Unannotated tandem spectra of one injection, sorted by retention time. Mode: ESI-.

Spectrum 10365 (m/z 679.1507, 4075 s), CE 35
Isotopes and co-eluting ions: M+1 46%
635.350 999
661.448 64
633.026 61
634.695 58

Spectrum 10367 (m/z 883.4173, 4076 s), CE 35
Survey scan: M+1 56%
839.423 999
851.997 978
791.495 548
823.298 508
836.496 452
865.440 438
563.137 371
776.821 295
785.176 293
306.864 277
721.318 231
805.104 218
806.113 212
787.962 192
807.312 185
819.055 183
460.256 177
556.959 156
733.522 155
444.222 138
269.236 133
724.412 125
688.277 123
559.150 112
648.848 104
782.355 101
330.293 94
597.408 91

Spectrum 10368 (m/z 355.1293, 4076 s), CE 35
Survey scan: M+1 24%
327.210 999
311.145 639
337.286 314
206.170 312
162.022 97
283.310 96
136.077 68
218.121 59
336.257 53
339.241 44
340.191 39

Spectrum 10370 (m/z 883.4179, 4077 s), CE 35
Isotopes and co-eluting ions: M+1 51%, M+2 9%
838.938 999
865.333 696
795.561 678
656.433 512
673.707 469
797.632 468
851.783 379
821.367 282
549.461 247
464.404 235
849.541 190
810.490 183
325.209 175
752.720 125
683.452 115
807.471 100
563.340 85

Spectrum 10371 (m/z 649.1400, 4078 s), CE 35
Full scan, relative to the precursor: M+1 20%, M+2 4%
606.264 999
465.354 339
604.426 260
612.400 151
565.990 105
632.758 104
613.646 92
585.535 81
631.332 79
587.696 75
579.200 72
319.088 67
551.507 64
544.504 58
584.679 57
550.143 56
524.658 51
329.409 44
590.310 40
321.131 38
583.011 38
466.068 36
614.445 35
618.092 33
343.385 31

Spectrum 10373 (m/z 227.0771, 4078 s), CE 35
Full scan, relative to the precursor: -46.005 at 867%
181.100 999
209.075 158
183.120 123
207.055 87
211.017 32

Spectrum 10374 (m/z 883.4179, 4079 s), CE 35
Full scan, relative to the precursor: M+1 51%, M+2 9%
851.612 999
821.253 903
706.357 681
564.278 547
822.462 473
555.371 442
866.665 399
783.980 393
618.211 329
780.982 303
854.230 265
612.529 203
865.973 189
559.992 162
432.723 91
712.277 90

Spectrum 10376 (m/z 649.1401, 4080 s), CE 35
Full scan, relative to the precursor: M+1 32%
605.247 999
603.212 81
319.003 66
631.348 57
563.113 34
483.781 31

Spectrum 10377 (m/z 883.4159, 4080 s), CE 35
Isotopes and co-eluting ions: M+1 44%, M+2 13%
837.380 999
794.209 847
644.240 846
851.354 754
824.211 654
866.000 621
860.852 556
545.271 507
546.196 472
864.973 472
563.472 422
797.045 420
626.300 403
649.210 270
727.692 264
721.708 227
838.399 176
534.932 173
351.365 171
770.277 153
653.296 145
839.556 145
761.809 139
700.170 112
699.231 94

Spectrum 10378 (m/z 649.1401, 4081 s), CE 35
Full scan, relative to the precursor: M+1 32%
606.275 999
465.478 267
605.208 108
632.452 94
604.092 88
319.255 85
329.376 83
631.838 71
466.424 60
608.762 58
337.125 56
425.368 47
558.378 45
562.012 45
621.431 41
493.356 36
516.155 34
625.304 30

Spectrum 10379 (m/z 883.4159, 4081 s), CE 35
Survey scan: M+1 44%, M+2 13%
652.577 999
704.473 716
544.970 629
624.588 424
839.357 406
843.546 355
669.871 334
770.407 325
852.550 300
866.169 293
837.863 175
842.457 175
525.404 160
840.474 160
680.516 146
690.453 132
792.406 126
751.712 81
551.140 75
705.587 74

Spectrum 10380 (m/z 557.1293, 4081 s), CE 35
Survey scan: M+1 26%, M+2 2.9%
514.205 999
487.125 55
539.550 46
540.729 30

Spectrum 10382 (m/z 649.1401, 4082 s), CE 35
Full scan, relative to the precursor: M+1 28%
605.270 999
631.525 39
613.188 31
603.224 30

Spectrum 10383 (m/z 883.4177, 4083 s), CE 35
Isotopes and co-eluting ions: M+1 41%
865.814 999
738.165 566
558.119 530
796.444 412
665.062 370
804.722 303
770.492 301
614.401 276
837.259 248
794.557 243
587.275 240
808.535 202
851.875 202
866.444 196
620.437 187
838.386 181
595.735 174
576.580 170
547.262 167
280.069 153
821.519 145
542.894 128
798.637 107
758.497 99
553.524 99
538.329 93
826.856 91
842.663 76

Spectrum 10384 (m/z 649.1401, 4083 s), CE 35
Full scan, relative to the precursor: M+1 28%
606.327 999
631.359 229
465.428 152
329.326 125
587.513 96
466.484 78
319.286 75
614.798 51
481.783 48
574.373 47
238.926 41
603.496 39
459.373 37
464.529 35
483.155 34

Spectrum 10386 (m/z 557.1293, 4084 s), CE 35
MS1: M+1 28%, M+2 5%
514.198 999
487.454 50
472.152 31

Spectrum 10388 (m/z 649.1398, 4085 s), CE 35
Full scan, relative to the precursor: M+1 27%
605.335 999
630.459 47
465.238 42
631.231 37
587.694 32

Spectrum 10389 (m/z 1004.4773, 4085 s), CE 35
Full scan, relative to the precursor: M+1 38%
308.198 999
986.445 311
958.116 215
960.625 168
841.686 163
599.301 131
810.333 130
595.494 126
884.502 68
967.917 65
828.554 38
703.265 37
900.956 33
746.249 32

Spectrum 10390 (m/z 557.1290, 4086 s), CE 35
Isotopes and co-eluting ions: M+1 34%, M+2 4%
514.193 999
374.380 40

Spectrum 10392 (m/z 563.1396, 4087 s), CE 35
269.021 999
431.230 184

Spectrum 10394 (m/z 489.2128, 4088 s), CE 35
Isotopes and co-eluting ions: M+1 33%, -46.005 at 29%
443.052 999
471.357 330
445.885 207
206.902 181
451.348 179
460.372 176
416.803 154
443.737 143
377.384 119
378.941 103
445.208 102
421.027 97
369.800 87
474.095 85
381.096 84
453.427 83
163.976 77
371.362 72
448.160 70
354.351 63
277.240 60
285.053 54
351.275 51
470.330 49
404.992 46
235.145 45
473.047 37
163.129 31

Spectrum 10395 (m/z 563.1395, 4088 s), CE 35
269.144 999
431.282 241
442.996 42
545.086 39

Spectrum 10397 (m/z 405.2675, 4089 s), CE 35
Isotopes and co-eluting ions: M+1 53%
359.264 999
341.309 273
387.191 184
373.158 113
361.293 39

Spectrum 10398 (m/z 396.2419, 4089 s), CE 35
336.353 999
181.913 138

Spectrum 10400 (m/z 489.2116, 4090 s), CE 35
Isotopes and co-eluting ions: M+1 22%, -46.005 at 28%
471.084 999
443.366 942
297.323 670
445.254 569
285.046 546
281.204 455
457.303 413
453.328 401
391.106 394
472.699 379
317.278 333
421.264 328
227.915 304
469.229 284
399.020 277
451.337 224
185.093 222
332.053 215
456.382 215
446.273 214
427.470 200
242.163 185
467.015 179
401.101 175
444.070 173
380.991 163
202.900 162
361.272 160

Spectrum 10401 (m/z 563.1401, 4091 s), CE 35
269.150 999
431.237 176
443.194 32

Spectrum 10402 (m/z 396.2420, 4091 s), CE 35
336.318 999
182.055 98

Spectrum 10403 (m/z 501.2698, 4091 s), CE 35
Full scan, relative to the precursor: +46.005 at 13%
207.144 999
417.210 507
455.057 454
483.350 333
457.207 331
311.185 236
415.237 190
405.373 110
465.402 107
473.297 95
458.452 94
323.144 93
351.146 79
397.276 78
371.203 72
472.256 64
436.845 59
281.119 59
326.833 54
439.737 52
456.328 52
193.055 51
419.228 51
231.770 50
466.084 47
484.393 46
265.045 45
445.282 44

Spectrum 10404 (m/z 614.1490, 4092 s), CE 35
595.552 999
569.300 382
570.500 208
568.310 172
518.355 140
597.294 134
537.486 118
441.382 84
539.315 78
491.440 72
596.574 66
575.375 66
267.070 54
528.498 51
515.314 49
567.441 44
329.366 42
378.269 41
457.109 39
278.223 35
231.087 32
284.996 32

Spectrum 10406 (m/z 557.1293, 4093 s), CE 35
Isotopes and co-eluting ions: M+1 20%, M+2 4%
513.184 999
539.229 32

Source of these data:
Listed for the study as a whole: Petroselinum crispum, blank sample
Mass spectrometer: LTQ-FT (Thermo Fisher Scientific)
Sample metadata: cultivar: Paramount; tissue: shoot; organism: Petroselinum crispum; treatment: cultivation shelf grown, 34S labeled
Project: LC-MS analysis of parsley
Accession: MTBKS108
